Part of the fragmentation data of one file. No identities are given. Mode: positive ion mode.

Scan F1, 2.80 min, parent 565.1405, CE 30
184.0969/2%
259.1114/4%
278.0631/3%
293.0990/3%
380.1312/100%

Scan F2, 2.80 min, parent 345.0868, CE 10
152.0567/1%
265.1298/2%
327.0763/1%
328.2048/1%
345.0866/100%

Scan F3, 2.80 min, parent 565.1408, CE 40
142.0864/8%
147.0226/16%
151.9837/22%
159.0587/7%
184.0970/18%
259.1115/17%
261.1268/4%
278.0633/13%
293.0993/17%
380.1312/100%

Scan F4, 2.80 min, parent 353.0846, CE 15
156.0769/1%
177.0660/6%
220.9981/1%
293.0545/3%
293.1497/1%
307.0478/1%
311.0648/1%
329.3236/2%
330.3261/1%
353.0843/100%

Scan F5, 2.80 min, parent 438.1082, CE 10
114.0663/18%
438.1079/100%

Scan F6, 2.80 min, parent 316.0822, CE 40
140.0710/8%
155.9973/11%
174.0078/17%
174.0441/4%
183.9922/7%
202.0027/51%
210.0442/23%
220.0133/28%
228.0548/100%
246.0654/29%

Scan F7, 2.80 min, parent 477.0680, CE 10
112.0507/1%
258.1088/1%
299.0739/3%
343.0635/12%
361.0744/1%
387.0535/21%
419.0258/2%
436.0294/1%
477.0675/100%

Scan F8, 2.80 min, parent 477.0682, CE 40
142.0179/12%
160.0284/81%
164.9896/13%
178.0390/56%
204.0183/28%
214.0216/11%
227.0707/100%
232.0319/83%
245.0813/41%
250.0425/22%

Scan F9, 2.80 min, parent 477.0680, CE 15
209.0600/8%
214.0212/8%
227.0705/9%
253.0498/10%
299.0739/37%
343.0636/60%
361.0744/9%
387.0536/96%
419.0259/6%
477.0676/100%

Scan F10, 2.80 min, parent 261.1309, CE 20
261.0829/1%
261.1311/100%

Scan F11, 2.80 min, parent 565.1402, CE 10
204.0865/2%
268.0782/1%
380.1311/33%
398.1421/2%
478.1091/1%
565.1400/100%

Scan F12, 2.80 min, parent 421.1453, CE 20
61.0393/13%
113.0342/3%
167.0699/100%
168.0733/7%
361.0274/3%
379.0378/2%

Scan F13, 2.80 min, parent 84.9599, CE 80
56.9649/100%
74.9755/2%

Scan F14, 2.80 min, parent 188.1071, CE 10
170.0814/1%
188.1071/100%

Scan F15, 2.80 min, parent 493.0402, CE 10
225.0322/47%
229.9934/5%
243.0427/18%
269.0220/21%
290.1713/7%
297.0354/6%
315.0461/48%
359.0359/55%
403.0257/93%
493.0388/100%

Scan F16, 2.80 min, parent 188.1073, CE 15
88.0217/1%
142.1230/1%
170.0815/1%
188.1073/100%

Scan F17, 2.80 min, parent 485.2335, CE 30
166.0952/3%
237.0847/6%
242.0588/6%
254.1113/100%
260.0691/2%

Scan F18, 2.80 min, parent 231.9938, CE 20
142.0178/12%
142.9878/57%
159.9906/15%
160.0284/13%
160.9985/100%
170.9941/3%
174.1280/11%
175.0141/3%
203.1296/3%
214.0215/3%

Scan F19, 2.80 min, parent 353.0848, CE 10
177.0662/2%
293.0548/3%
293.1497/1%
307.0479/1%
311.0647/1%
329.3233/1%
353.0847/100%

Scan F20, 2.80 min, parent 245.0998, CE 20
86.0966/1%
132.0658/3%
199.1443/1%
202.9650/1%
245.0999/100%

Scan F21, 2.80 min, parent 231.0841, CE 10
203.0066/1%
231.0843/100%

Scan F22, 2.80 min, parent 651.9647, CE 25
74.0593/42%
261.0864/20%
359.9359/10%
388.9626/11%
406.0016/44%
414.9781/11%
415.9859/70%
432.9887/100%
433.9926/11%
560.9013/12%

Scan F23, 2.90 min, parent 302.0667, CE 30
110.0714/4%
116.0708/4%
158.9883/3%
172.0286/4%
180.0337/11%
198.0443/100%
216.0549/41%
256.0357/6%
260.0446/4%
274.0467/4%

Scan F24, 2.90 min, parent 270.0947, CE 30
88.0382/18%
104.0696/20%
174.0065/20%
175.0860/21%
185.0414/19%
224.1277/74%
228.0539/38%
243.0836/29%
246.0645/20%
270.0948/100%

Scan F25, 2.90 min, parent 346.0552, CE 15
152.0569/100%
346.0551/87%

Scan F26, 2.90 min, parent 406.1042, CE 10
213.0627/17%
284.1365/9%
360.0236/5%
362.1141/66%
363.1175/8%
378.0339/6%
388.0571/6%
406.1044/100%

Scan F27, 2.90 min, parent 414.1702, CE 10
205.0532/4%
222.0799/100%

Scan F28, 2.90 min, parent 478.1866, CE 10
205.0528/3%
221.0650/2%
222.0798/100%
275.1119/2%
398.0570/6%
460.0545/13%

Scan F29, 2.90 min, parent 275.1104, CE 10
217.0386/1%
235.0493/1%
257.1133/1%
275.1103/100%

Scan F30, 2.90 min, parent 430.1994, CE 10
182.0273/3%
201.0872/1%
386.6830/2%
387.1520/1%
402.2100/1%
421.1942/1%
430.1993/100%

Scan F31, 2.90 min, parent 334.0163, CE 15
114.0664/9%
175.0168/8%
187.1082/23%
200.0121/100%
204.9724/10%
215.1028/20%
217.0824/11%
218.0226/62%
229.9939/7%
274.1652/8%

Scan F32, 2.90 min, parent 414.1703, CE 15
145.0502/3%
205.0534/11%
222.0800/100%

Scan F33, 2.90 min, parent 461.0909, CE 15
152.0321/5%
242.0338/6%
242.0461/12%
260.0445/10%
327.0868/33%
341.0678/2%
371.0768/60%
401.0672/4%
443.0767/2%
461.0905/100%

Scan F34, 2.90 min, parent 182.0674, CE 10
182.0676/100%
182.1285/1%

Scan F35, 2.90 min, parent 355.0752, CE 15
223.0327/100%
355.0751/36%

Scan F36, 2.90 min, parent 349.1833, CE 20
136.0615/1%
173.0785/2%
182.0671/2%
205.0016/1%
232.0026/4%
248.9913/3%
255.9975/1%
308.0106/1%
322.0375/2%
349.1834/100%

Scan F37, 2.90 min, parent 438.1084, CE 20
114.0665/100%
438.1088/18%

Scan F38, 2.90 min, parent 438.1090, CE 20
114.0664/100%
330.0595/2%
409.9974/3%
438.1083/15%

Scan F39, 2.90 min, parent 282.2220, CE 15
150.0777/1%
282.2219/100%

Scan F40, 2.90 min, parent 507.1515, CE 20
208.0604/4%
274.9807/3%
299.0996/6%
316.9913/4%
331.0033/6%
349.0151/5%
375.0335/7%
407.0236/4%
447.0107/4%
507.1513/100%

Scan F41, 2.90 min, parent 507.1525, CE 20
123.0792/3%
228.0091/3%
266.0213/3%
278.7361/3%
299.0997/4%
301.3609/3%
309.0478/3%
388.1934/3%
447.0815/6%
507.1517/100%

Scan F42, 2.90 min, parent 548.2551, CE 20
126.0549/5%
130.0128/2%
169.0605/3%
178.2279/7%
204.0870/3%
230.1137/100%
330.0597/3%
345.1770/75%
446.0498/3%
488.0734/4%

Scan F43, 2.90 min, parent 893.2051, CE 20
178.2275/11%
182.0273/8%
260.7115/6%
271.0754/100%
447.1078/73%
483.0659/5%
541.5555/5%
613.3102/6%
725.0752/6%
754.8412/6%

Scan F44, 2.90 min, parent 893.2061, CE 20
182.0275/3%
208.0425/4%
248.0332/3%
271.0750/100%
341.8978/3%
358.2588/3%
444.8647/3%
447.1069/84%
531.7356/3%
783.2297/3%

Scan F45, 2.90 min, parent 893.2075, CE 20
130.9095/4%
178.2262/8%
182.0274/4%
271.0753/100%
314.7832/4%
385.8248/4%
388.0051/5%
427.6760/4%
440.8552/4%
447.1075/65%

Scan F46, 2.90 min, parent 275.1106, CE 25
98.9756/1%
116.9862/2%
125.0713/4%
134.9967/2%
175.0280/1%
196.1125/1%
197.1159/2%
275.1106/100%

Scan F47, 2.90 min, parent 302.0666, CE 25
116.0710/7%
139.0508/3%
180.0337/12%
186.0202/4%
198.0443/100%
216.0548/36%
242.0344/12%
256.0361/9%
260.0446/18%
274.0461/5%

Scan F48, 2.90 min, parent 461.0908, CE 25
152.0323/12%
198.0441/24%
216.0547/10%
242.0340/50%
260.0446/100%
269.1613/8%
278.0551/7%
302.0991/11%
327.0868/28%
371.0769/53%

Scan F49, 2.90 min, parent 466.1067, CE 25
184.0284/13%
220.0286/29%
226.0394/12%
232.0319/17%
238.0391/32%
265.0598/63%
283.0706/21%
332.1023/100%
337.0635/18%
350.1128/19%

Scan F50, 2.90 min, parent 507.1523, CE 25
122.0714/9%
123.0793/15%
182.0674/6%
221.1396/5%
235.1558/9%
268.1347/5%
299.1003/20%
375.0964/5%
420.1198/13%
507.1507/100%

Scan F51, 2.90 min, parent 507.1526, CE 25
122.0713/7%
123.0796/16%
235.1554/5%
267.1277/4%
299.0294/5%
299.1004/18%
333.0226/4%
354.1607/5%
420.1197/11%
507.1519/100%

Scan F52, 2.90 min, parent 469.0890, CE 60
56.9647/5%
70.0652/2%
136.0622/3%
204.0091/18%
219.0177/2%
224.0222/2%
248.0352/100%

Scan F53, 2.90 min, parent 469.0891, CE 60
56.9649/4%
84.0443/4%
84.0809/5%
136.0615/6%
154.9418/5%
172.9522/10%
178.2140/3%
204.0089/21%
242.0336/5%
248.0353/100%

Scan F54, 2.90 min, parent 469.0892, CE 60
56.9648/3%
116.9859/3%
136.0616/3%
154.9415/2%
172.9526/3%
204.0092/20%
219.0174/2%
242.0336/2%
248.0354/100%
265.0596/2%

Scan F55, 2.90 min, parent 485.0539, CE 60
97.9915/15%
116.0020/29%
134.0126/21%
208.0282/3%
221.9896/13%
240.0002/100%
254.0157/2%
258.0107/58%

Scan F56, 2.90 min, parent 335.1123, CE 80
56.9650/100%
70.0651/6%
84.9597/5%
98.9755/28%
98.9868/14%
116.9861/28%
116.9972/18%
134.9966/21%
135.0079/15%
172.9522/5%

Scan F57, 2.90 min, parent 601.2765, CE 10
104.9175/2%
173.8459/2%
211.1783/2%
326.2186/1%
327.7350/1%
339.6579/2%
478.2551/2%
536.9219/2%
592.6104/2%
601.2758/100%

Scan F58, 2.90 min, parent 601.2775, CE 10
97.0286/2%
121.8974/2%
153.0405/3%
472.0479/2%
503.0279/3%
504.0242/3%
506.2688/2%
531.4666/2%
583.2603/2%
601.2763/100%

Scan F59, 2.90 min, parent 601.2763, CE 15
56.9992/1%
193.0970/1%
233.2481/1%
246.2218/1%
261.0035/1%
359.1620/1%
508.2423/1%
592.7666/1%
598.0268/1%
601.2757/100%

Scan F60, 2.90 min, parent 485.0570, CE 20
85.0286/3%
309.0214/77%
327.0323/100%
369.0439/3%
425.0330/3%
485.0545/19%

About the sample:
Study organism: Homo sapiens
Project: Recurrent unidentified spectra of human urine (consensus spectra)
